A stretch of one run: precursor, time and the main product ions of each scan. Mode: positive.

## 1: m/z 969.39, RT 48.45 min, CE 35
{"ms2": [[430.28, 322], [476.31, 305], [490.27, 518], [529.39, 397], [595.41, 272], [613.35, 2004], [645.11, 1071], [651.96, 447], [667.48, 428], [684.34, 271], [739.26, 278], [757.04, 1521], [775.39, 4814], [789.29, 357], [796.43, 581], [807.23, 5083], [846.18, 267], [848.42, 241], [901.05, 282], [919.35, 1998], [937.39, 10000], [951.28, 1682]]}

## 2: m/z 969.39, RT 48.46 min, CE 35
{"ms2": [[523.37, 1399], [614.38, 1659], [645.61, 1588], [652.48, 1040], [685.17, 684], [731.25, 667], [750.49, 644], [758.24, 910], [775.32, 4812], [776.28, 3953], [789.42, 1289], [790.51, 1400], [807.28, 4756], [808.27, 3962], [815.40, 694], [830.81, 582], [919.41, 1713], [920.41, 1421], [937.13, 4966], [938.37, 10000], [943.06, 1567], [952.44, 2961]]}

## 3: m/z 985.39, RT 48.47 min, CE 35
{"ms2": [[494.41, 1376], [655.41, 10000], [661.26, 2937], [677.31, 6758], [805.47, 3350], [823.37, 3787], [831.72, 3887], [895.23, 7964], [947.37, 1447], [966.49, 8291]]}

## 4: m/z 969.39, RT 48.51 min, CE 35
{"ms2": [[447.95, 474], [522.52, 1015], [524.45, 377], [595.61, 355], [612.87, 3945], [613.49, 1085], [644.15, 562], [645.28, 2268], [652.49, 359], [666.06, 361], [738.48, 628], [757.31, 731], [774.09, 311], [775.33, 5112], [789.55, 748], [807.18, 4297], [814.44, 569], [846.18, 451], [919.52, 908], [937.36, 10000], [951.46, 563], [969.06, 488]]}

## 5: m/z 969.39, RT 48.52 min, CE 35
{"ms2": [[367.08, 751], [461.22, 961], [613.37, 3799], [614.30, 3005], [645.04, 2272], [646.29, 2253], [649.16, 789], [732.42, 902], [774.85, 5122], [775.54, 7935], [776.47, 3220], [807.08, 6279], [808.29, 3052], [820.34, 846], [823.18, 641], [902.81, 1458], [920.47, 2179], [934.44, 823], [937.37, 10000], [938.35, 9150], [951.21, 3455], [952.56, 2778]]}

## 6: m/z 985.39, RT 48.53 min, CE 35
{"ms2": [[549.44, 5322], [670.60, 7056], [772.89, 5635], [804.80, 9688], [883.06, 2832], [913.44, 4746], [935.64, 6289], [964.87, 10000], [985.73, 5322]]}

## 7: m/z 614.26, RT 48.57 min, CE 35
{"ms2": [[264.90, 4216], [307.78, 1549], [449.09, 2581], [452.37, 4106], [481.59, 6318], [482.73, 6768], [487.76, 2485], [489.07, 3777], [493.13, 2793], [497.67, 9976], [506.10, 5059], [509.48, 9897], [520.44, 8481], [553.46, 3059], [555.41, 5278], [567.92, 3828], [569.52, 2330], [578.11, 2205], [586.30, 3909], [596.50, 10000], [597.36, 2301], [605.19, 4512]]}

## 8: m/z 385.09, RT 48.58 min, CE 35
{"ms2": [[222.81, 263], [259.07, 648], [264.94, 575], [276.90, 3188], [288.96, 246], [294.88, 6465], [295.55, 297], [297.21, 230], [301.16, 277], [305.15, 175], [307.03, 630], [325.08, 5356], [331.08, 347], [336.72, 738], [339.21, 776], [340.25, 180], [342.24, 218], [348.12, 172], [348.99, 3628], [366.54, 1581], [367.23, 10000], [378.50, 202]]}

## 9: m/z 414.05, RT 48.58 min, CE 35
{"ms2": [[227.29, 789], [251.30, 542], [283.21, 693], [293.72, 1163], [297.24, 1054], [298.35, 472], [301.17, 3020], [302.14, 1038], [311.32, 460], [323.42, 781], [324.14, 9741], [339.55, 1161], [351.38, 1334], [353.21, 725], [355.39, 523], [369.34, 956], [378.09, 846], [385.64, 766], [395.40, 10000], [396.32, 1472], [397.27, 820], [405.14, 970]]}

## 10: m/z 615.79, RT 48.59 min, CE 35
{"ms2": [[311.18, 1949], [360.66, 2544], [368.87, 3325], [407.63, 1454], [409.70, 3613], [411.46, 4424], [415.23, 3665], [447.21, 2491], [453.02, 4788], [487.27, 1941], [525.67, 3047], [530.42, 1638], [541.17, 1606], [551.50, 2336], [559.95, 2496], [560.92, 1903], [572.03, 2145], [578.61, 4800], [583.20, 9326], [584.30, 4968], [597.02, 10000], [598.55, 4004]]}

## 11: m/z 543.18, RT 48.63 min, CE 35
{"ms2": [[320.91, 204], [381.09, 10000], [382.11, 298], [383.27, 208], [405.16, 414], [423.07, 229], [424.15, 195], [443.53, 225], [451.84, 266], [453.31, 526], [454.37, 424], [477.77, 302], [481.50, 238], [483.47, 232], [493.80, 201], [497.27, 300], [499.55, 248], [515.31, 292], [524.36, 640], [525.19, 1375], [528.48, 202], [534.29, 235]]}

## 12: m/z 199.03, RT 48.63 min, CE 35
{"ms2": [[66.86, 2057], [68.96, 6304], [71.94, 1980], [78.88, 2338], [80.81, 4963], [82.92, 8267], [85.92, 1954], [92.95, 3772], [94.87, 4436], [96.88, 10000], [99.94, 3206], [107.00, 5459], [111.02, 4395], [114.03, 3843], [120.93, 5898], [124.97, 1851], [128.10, 2424], [139.08, 1821], [158.00, 6035], [163.11, 3435], [180.35, 2169], [181.11, 5654]]}

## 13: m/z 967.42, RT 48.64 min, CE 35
{"ms2": [[471.31, 732], [483.46, 4346], [507.32, 4182], [622.06, 4995], [643.38, 6626], [650.21, 953], [684.35, 2261], [755.58, 2578], [773.32, 10000], [787.29, 5537], [828.59, 2152], [833.08, 5073], [846.26, 1631], [934.51, 2181], [948.68, 5205], [949.38, 2030], [955.46, 2333], [959.08, 7188]]}

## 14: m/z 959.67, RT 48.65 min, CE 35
{"ms2": [[806.91, 1882], [889.44, 1501], [908.90, 2781], [941.00, 10000], [945.06, 1703], [947.56, 5889], [950.89, 2949]]}

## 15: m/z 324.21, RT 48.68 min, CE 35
{"ms2": [[212.05, 334], [268.15, 10000], [306.13, 138]]}

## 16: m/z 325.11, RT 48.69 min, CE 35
{"ms2": [[212.05, 408], [268.13, 10000], [269.19, 1898], [270.97, 188], [288.91, 513], [306.49, 124], [307.29, 214]]}

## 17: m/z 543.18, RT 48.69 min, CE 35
{"ms2": [[184.90, 172], [238.00, 178], [268.97, 252], [315.11, 167], [321.10, 386], [337.32, 133], [363.28, 417], [367.29, 182], [372.68, 151], [374.15, 139], [381.23, 10000], [382.19, 1301], [423.28, 339], [453.10, 272], [457.44, 249], [477.63, 156], [496.81, 308], [507.37, 410], [511.08, 421], [524.82, 1160], [525.79, 523], [528.28, 630]]}

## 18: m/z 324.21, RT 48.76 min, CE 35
{"ms2": [[212.04, 307], [268.11, 10000], [306.21, 129]]}

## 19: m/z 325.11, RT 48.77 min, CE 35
{"ms2": [[212.16, 305], [258.94, 104], [268.16, 10000], [269.19, 2111], [270.90, 171], [288.81, 682], [307.21, 279]]}

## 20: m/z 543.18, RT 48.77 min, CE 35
{"ms2": [[158.70, 217], [316.18, 192], [321.28, 231], [351.46, 166], [363.38, 234], [372.27, 282], [381.08, 10000], [382.11, 852], [405.37, 310], [443.91, 287], [453.33, 977], [455.17, 257], [461.50, 214], [469.39, 170], [501.59, 259], [504.33, 372], [505.30, 173], [515.64, 193], [520.23, 173], [524.36, 589], [525.22, 847], [528.27, 737]]}

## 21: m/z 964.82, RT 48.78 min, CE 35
{"ms2": [[657.28, 2937], [752.69, 4395], [886.79, 10000], [904.56, 2742], [919.65, 8867]]}

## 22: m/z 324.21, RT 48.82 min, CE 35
{"ms2": [[212.12, 328], [268.17, 10000], [306.00, 144]]}

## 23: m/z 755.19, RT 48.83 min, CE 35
{"ms2": [[247.09, 6719], [260.87, 1747], [272.89, 1392], [283.03, 3784], [286.84, 2196], [289.05, 9712], [301.15, 1909], [393.25, 1667], [409.14, 7231], [413.04, 1141], [427.18, 9766], [438.87, 970], [467.02, 4258], [478.60, 1177], [561.22, 4312], [587.07, 2362], [603.00, 10000], [675.37, 970], [679.40, 1868], [722.34, 1171], [736.89, 1753], [737.60, 2808]]}

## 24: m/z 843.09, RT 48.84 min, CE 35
{"ms2": [[276.89, 1437], [662.06, 1372], [680.27, 2201], [681.07, 9497], [681.70, 1694], [711.39, 3452], [813.98, 5332], [819.98, 1605], [828.09, 10000], [842.86, 1699]]}

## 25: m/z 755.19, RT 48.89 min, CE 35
{"ms2": [[247.13, 3203], [259.01, 1332], [271.19, 1876], [273.10, 3015], [283.07, 1337], [287.10, 1276], [289.04, 2834], [300.99, 5630], [409.21, 10000], [427.07, 4719], [438.96, 1354], [447.16, 889], [466.43, 1353], [467.17, 1312], [479.57, 1097], [561.21, 2207], [576.37, 986], [599.36, 1599], [603.11, 5366], [718.84, 1484], [736.33, 1305], [737.03, 3943]]}

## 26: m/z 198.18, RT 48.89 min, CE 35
{"ms2": [[66.79, 2300], [68.91, 5972], [71.90, 2292], [78.84, 2185], [80.86, 5903], [82.91, 9961], [86.01, 1709], [92.90, 4272], [94.95, 4888], [96.95, 10000], [99.98, 4517], [106.98, 5591], [108.97, 1176], [110.91, 3142], [113.89, 2683], [120.99, 4910], [125.01, 1591], [128.01, 2939], [134.95, 1031], [156.07, 1210], [163.15, 1660], [180.04, 4048]]}

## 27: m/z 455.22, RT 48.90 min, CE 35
{"ms2": [[293.19, 10000], [361.10, 129], [409.21, 104], [437.18, 254]]}

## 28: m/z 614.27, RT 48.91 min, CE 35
{"ms2": [[221.15, 943], [254.41, 3367], [282.06, 943], [303.21, 1025], [307.39, 2551], [352.48, 4375], [398.73, 1130], [410.53, 2209], [412.50, 6011], [439.21, 3396], [448.97, 8989], [469.17, 10000], [489.93, 2649], [493.21, 5845], [554.62, 3660], [557.07, 1571], [570.33, 2571], [573.32, 895], [578.63, 9561], [583.44, 2642], [596.18, 8213], [597.15, 8452]]}

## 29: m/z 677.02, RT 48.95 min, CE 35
{"ms2": [[375.17, 3975], [406.32, 884], [418.31, 1047], [478.49, 1594], [496.07, 1434], [514.49, 1267], [515.30, 3674], [531.44, 1432], [560.60, 2152], [574.68, 2712], [576.44, 1868], [596.10, 3101], [598.37, 5537], [616.32, 1855], [631.25, 2064], [640.15, 5596], [646.36, 2035], [648.92, 1626], [650.41, 1188], [658.45, 10000], [659.27, 5635], [660.63, 3186]]}

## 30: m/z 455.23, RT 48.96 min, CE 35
{"ms2": [[293.20, 10000], [437.18, 311], [445.97, 103]]}

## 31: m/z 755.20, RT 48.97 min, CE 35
{"ms2": [[247.12, 5400], [273.18, 3801], [283.19, 2084], [286.99, 5923], [289.09, 9805], [294.97, 1760], [301.17, 2189], [377.13, 1892], [393.39, 2581], [409.15, 10000], [421.42, 1720], [427.19, 9775], [467.01, 2262], [543.31, 3552], [561.18, 3748], [575.06, 1892], [585.26, 2354], [587.16, 8320], [603.27, 6938], [633.35, 1913], [665.08, 1915], [737.02, 6523]]}

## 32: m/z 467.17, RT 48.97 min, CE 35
{"ms2": [[287.25, 275], [305.12, 10000], [420.99, 175], [431.60, 152], [448.82, 254], [449.47, 161]]}

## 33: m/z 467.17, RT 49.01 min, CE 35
{"ms2": [[287.12, 260], [305.09, 10000], [431.41, 116], [448.03, 117], [449.35, 211]]}

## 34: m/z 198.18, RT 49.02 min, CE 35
{"ms2": [[66.79, 1801], [68.86, 3940], [70.93, 1354], [71.88, 1667], [78.84, 2218], [80.89, 5093], [82.89, 10000], [85.88, 2288], [92.91, 4502], [94.95, 6157], [96.91, 8652], [99.94, 3032], [106.89, 5298], [109.07, 1492], [110.92, 4463], [113.95, 2664], [121.01, 4800], [125.00, 1686], [128.07, 2502], [156.05, 1986], [163.02, 1809], [180.01, 2891]]}

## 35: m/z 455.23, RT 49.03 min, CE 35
{"ms2": [[293.19, 10000], [361.12, 244], [373.69, 104], [437.33, 234]]}

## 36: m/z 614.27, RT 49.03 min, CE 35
{"ms2": [[194.13, 1676], [286.15, 1700], [307.63, 1703], [319.37, 3362], [376.36, 1659], [409.57, 2053], [410.31, 2209], [427.19, 1361], [433.97, 1407], [443.39, 1963], [457.22, 1875], [478.59, 2463], [524.99, 1704], [553.27, 2294], [568.01, 1647], [570.85, 5117], [578.16, 5620], [582.31, 1538], [586.20, 1587], [595.07, 10000], [596.67, 9692], [597.36, 2220]]}

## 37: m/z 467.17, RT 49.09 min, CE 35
{"ms2": [[227.18, 113], [287.05, 306], [305.13, 10000], [379.47, 135], [407.08, 115], [421.35, 110], [449.05, 289]]}

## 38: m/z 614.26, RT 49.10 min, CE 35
{"ms2": [[197.20, 760], [269.98, 3027], [368.44, 1326], [398.97, 1215], [461.49, 709], [493.42, 1422], [500.05, 1918], [509.70, 709], [516.17, 1970], [526.14, 1647], [565.62, 837], [568.38, 1075], [579.33, 1547], [589.13, 3130], [595.91, 10000], [597.37, 5527]]}

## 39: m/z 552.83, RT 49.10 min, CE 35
{"ms2": [[222.24, 1044], [269.20, 1361], [293.20, 1139], [383.25, 1101], [388.64, 1547], [391.16, 1074], [399.30, 1398], [437.25, 2258], [439.15, 1616], [463.48, 4885], [486.02, 1315], [489.42, 1417], [493.61, 1624], [495.16, 2168], [515.78, 2898], [516.45, 3398], [517.49, 1420], [520.27, 1328], [534.29, 7339], [535.26, 10000], [540.08, 1749], [545.06, 1421]]}

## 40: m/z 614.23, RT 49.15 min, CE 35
{"ms2": [[219.04, 1443], [296.18, 1310], [298.37, 1444], [306.59, 1159], [339.66, 2228], [381.51, 1567], [384.12, 1517], [391.32, 1985], [421.08, 1740], [439.08, 1825], [450.96, 2437], [511.09, 3762], [552.39, 1707], [570.19, 4058], [571.15, 2035], [577.81, 6187], [590.77, 1261], [595.95, 10000], [596.63, 1901], [597.34, 2510], [606.33, 5093], [611.69, 1299]]}

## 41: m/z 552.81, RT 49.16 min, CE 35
{"ms2": [[184.97, 1674], [218.24, 2128], [226.63, 2246], [296.30, 3286], [357.46, 2144], [372.26, 1782], [394.32, 2310], [406.32, 3228], [419.23, 5527], [421.04, 2406], [442.98, 2300], [444.25, 1664], [449.95, 2617], [481.43, 2935], [486.14, 4910], [489.58, 2389], [491.61, 1888], [493.47, 5264], [515.94, 3030], [525.44, 1956], [534.25, 10000], [535.03, 8716]]}

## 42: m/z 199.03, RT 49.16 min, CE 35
{"ms2": [[68.86, 5225], [71.96, 2522], [78.87, 1743], [80.94, 4495], [82.82, 10000], [85.92, 2532], [92.90, 3977], [94.92, 4275], [96.88, 9819], [99.93, 5034], [106.88, 5210], [110.96, 5586], [114.05, 2412], [120.99, 5190], [125.01, 2037], [127.96, 3459], [135.06, 1886], [139.08, 1959], [157.92, 9331], [162.95, 2417], [180.30, 2043], [181.11, 3765]]}

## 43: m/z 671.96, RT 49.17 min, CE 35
{"ms2": [[308.04, 961], [360.32, 3206], [392.19, 2252], [405.03, 4009], [417.14, 1735], [455.08, 4148], [462.20, 2080], [468.44, 616], [476.49, 2166], [539.32, 10000], [553.14, 3589], [589.41, 5747], [625.48, 995], [627.57, 1151], [651.16, 3909], [653.15, 7354], [653.94, 8159], [655.42, 7261], [667.29, 9307]]}

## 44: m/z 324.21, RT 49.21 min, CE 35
{"ms2": [[212.12, 331], [268.15, 10000], [306.05, 120]]}

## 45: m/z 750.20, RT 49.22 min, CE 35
{"ms2": [[283.89, 2939], [507.46, 4094], [548.54, 2581], [624.35, 2505], [644.23, 2457], [677.87, 1705], [678.52, 10000], [692.68, 2233], [702.51, 4053], [705.68, 3032], [706.40, 1165], [720.12, 1348], [731.41, 3364], [733.64, 5825]]}

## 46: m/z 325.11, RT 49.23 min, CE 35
{"ms2": [[211.97, 281], [252.84, 120], [268.16, 10000], [269.15, 2014], [271.07, 170], [288.85, 649], [307.12, 282]]}

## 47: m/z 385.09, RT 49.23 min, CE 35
{"ms2": [[205.98, 318], [210.95, 203], [235.01, 175], [241.15, 192], [253.15, 265], [258.95, 794], [265.08, 751], [276.98, 3323], [285.24, 226], [295.00, 6455], [298.94, 189], [301.06, 238], [306.99, 500], [319.12, 213], [325.06, 4011], [327.21, 287], [330.68, 232], [337.02, 465], [339.42, 243], [349.07, 3567], [362.90, 358], [367.07, 10000]]}

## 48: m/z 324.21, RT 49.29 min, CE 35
{"ms2": [[212.12, 374], [268.14, 10000], [306.04, 190]]}

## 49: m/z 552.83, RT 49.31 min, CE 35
{"ms2": [[267.27, 2076], [316.48, 1910], [336.11, 2158], [372.66, 3025], [377.28, 2375], [390.29, 3022], [391.26, 3276], [432.07, 2649], [434.19, 2874], [444.50, 4365], [456.28, 2810], [462.26, 1790], [476.69, 1990], [488.27, 2327], [492.21, 4910], [493.96, 2358], [508.30, 2361], [511.35, 1663], [520.70, 4009], [531.98, 2925], [534.22, 10000], [535.56, 6973]]}

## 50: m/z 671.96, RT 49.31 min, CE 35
{"ms2": [[229.31, 2488], [303.44, 1475], [334.94, 2080], [377.25, 1654], [378.07, 1316], [477.30, 1251], [483.23, 1608], [508.72, 1377], [509.35, 3264], [510.24, 2737], [539.18, 2556], [540.03, 1256], [543.51, 2122], [553.53, 4783], [567.82, 3057], [609.67, 3372], [625.44, 10000], [632.66, 1321], [635.38, 5249], [652.72, 4250], [653.41, 2971], [671.74, 3875]]}

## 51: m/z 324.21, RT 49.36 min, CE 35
{"ms2": [[212.10, 307], [268.13, 10000], [306.18, 163]]}

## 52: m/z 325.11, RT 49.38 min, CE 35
{"ms2": [[212.02, 395], [268.14, 10000], [269.18, 2006], [271.05, 164], [288.30, 100], [289.03, 586], [306.30, 109], [307.15, 267]]}

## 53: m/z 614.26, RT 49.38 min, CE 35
{"ms2": [[177.27, 2050], [234.96, 2817], [307.69, 6660], [380.31, 999], [398.41, 3821], [415.06, 959], [426.50, 5532], [476.35, 7173], [524.15, 4329], [537.71, 1185], [539.47, 1381], [540.35, 2883], [552.97, 1186], [561.95, 2493], [563.14, 10000], [566.61, 1907], [567.91, 1993], [569.30, 5469], [577.02, 3110], [595.47, 4907], [596.35, 4651], [596.99, 2111]]}

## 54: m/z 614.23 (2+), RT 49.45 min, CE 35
{"ms2": [[206.08, 2520], [252.15, 1410], [336.30, 2502], [424.77, 1140], [482.20, 1559], [497.57, 2435], [514.28, 1367], [525.15, 2944], [525.83, 5571], [531.29, 2617], [542.35, 5566], [554.83, 2620], [564.98, 4761], [565.87, 2438], [572.89, 1595], [588.54, 1271], [595.72, 1644], [596.81, 3975], [605.07, 5854], [759.94, 10000], [803.84, 2615], [1045.14, 1575]]}

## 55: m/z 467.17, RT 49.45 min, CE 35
{"ms2": [[287.12, 207], [305.18, 10000], [349.43, 115], [358.89, 105], [407.24, 104], [421.24, 107], [449.16, 490]]}

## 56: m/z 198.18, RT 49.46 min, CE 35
{"ms2": [[66.85, 1484], [68.95, 3960], [70.86, 1270], [71.98, 1918], [78.94, 2708], [80.89, 5381], [82.92, 10000], [85.98, 1398], [92.86, 4331], [94.91, 4863], [96.88, 9014], [99.99, 2866], [106.87, 5215], [110.94, 3896], [113.95, 2620], [121.05, 4790], [124.96, 1989], [128.00, 2529], [135.02, 1276], [156.15, 1504], [163.18, 1404], [180.09, 3264]]}

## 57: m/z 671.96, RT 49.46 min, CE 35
{"ms2": [[188.84, 978], [237.36, 2219], [383.00, 1422], [395.51, 2423], [425.15, 1709], [431.11, 613], [442.71, 663], [465.44, 3079], [471.44, 1823], [487.62, 313], [519.44, 4622], [549.46, 2913], [567.09, 2278], [591.69, 4175], [609.33, 814], [614.50, 1140], [624.30, 1063], [627.05, 1721], [635.50, 2346], [640.84, 1896], [653.30, 10000], [654.09, 6685]]}

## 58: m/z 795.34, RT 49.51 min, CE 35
{"ms2": [[287.12, 136], [296.93, 107], [373.25, 113], [460.28, 274], [510.23, 242], [511.21, 126], [571.49, 141], [583.38, 134], [601.16, 1171], [632.24, 175], [633.37, 2021], [640.29, 868], [641.26, 223], [671.84, 279], [672.44, 3716], [673.32, 410], [674.38, 491], [714.34, 153], [763.40, 10000]]}

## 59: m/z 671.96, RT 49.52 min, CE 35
{"ms2": [[211.29, 1600], [216.11, 2839], [315.22, 1780], [327.21, 2300], [411.64, 3818], [427.50, 1895], [432.51, 2534], [438.38, 2007], [450.45, 5640], [476.56, 1833], [510.52, 6865], [537.14, 2333], [546.05, 2010], [582.14, 1580], [587.10, 1654], [601.37, 6982], [611.46, 2242], [640.40, 10000], [653.57, 2255], [654.35, 3708], [656.82, 3159], [662.97, 4175]]}

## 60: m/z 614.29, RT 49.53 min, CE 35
{"ms2": [[305.70, 2957], [315.44, 1343], [408.08, 1343], [414.05, 2742], [429.34, 1919], [450.16, 1875], [452.44, 2554], [470.87, 3943], [505.48, 1365], [516.43, 1493], [518.00, 2742], [524.58, 2952], [539.23, 1449], [546.54, 4570], [551.33, 2421], [563.86, 5503], [569.96, 6860], [578.25, 3916], [595.85, 10000], [597.33, 5269], [604.78, 2610], [614.07, 6880]]}

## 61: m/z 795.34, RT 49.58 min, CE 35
{"ms2": [[369.46, 103], [460.37, 370], [510.33, 409], [511.19, 136], [601.22, 1294], [631.45, 147], [632.73, 550], [633.40, 1492], [640.30, 746], [641.24, 171], [642.47, 111], [672.30, 2710], [673.26, 803], [674.21, 541], [727.25, 135], [763.29, 10000]]}

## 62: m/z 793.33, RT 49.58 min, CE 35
{"ms2": [[369.22, 587], [478.15, 679], [490.38, 199], [508.26, 155], [510.19, 2612], [587.37, 141], [599.42, 417], [631.23, 2798], [640.33, 2339], [658.17, 102], [670.35, 376], [672.37, 10000], [761.34, 1350], [775.33, 342]]}

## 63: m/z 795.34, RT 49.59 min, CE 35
{"ms2": [[371.61, 179], [460.10, 173], [478.24, 139], [511.27, 207], [512.51, 144], [601.37, 1237], [602.34, 864], [633.10, 1194], [634.37, 1519], [640.22, 613], [641.33, 621], [642.47, 199], [672.33, 1510], [673.30, 2211], [674.34, 417], [675.37, 355], [752.50, 112], [763.37, 7725], [764.46, 10000]]}

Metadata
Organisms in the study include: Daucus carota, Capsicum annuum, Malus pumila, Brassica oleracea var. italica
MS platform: LTQ-FT (Thermo Fisher Scientific)
Sample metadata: tissue: flesh of fruit; organism: Vitis sp.; isolate: KDRI2022_SE62_KP007
Project: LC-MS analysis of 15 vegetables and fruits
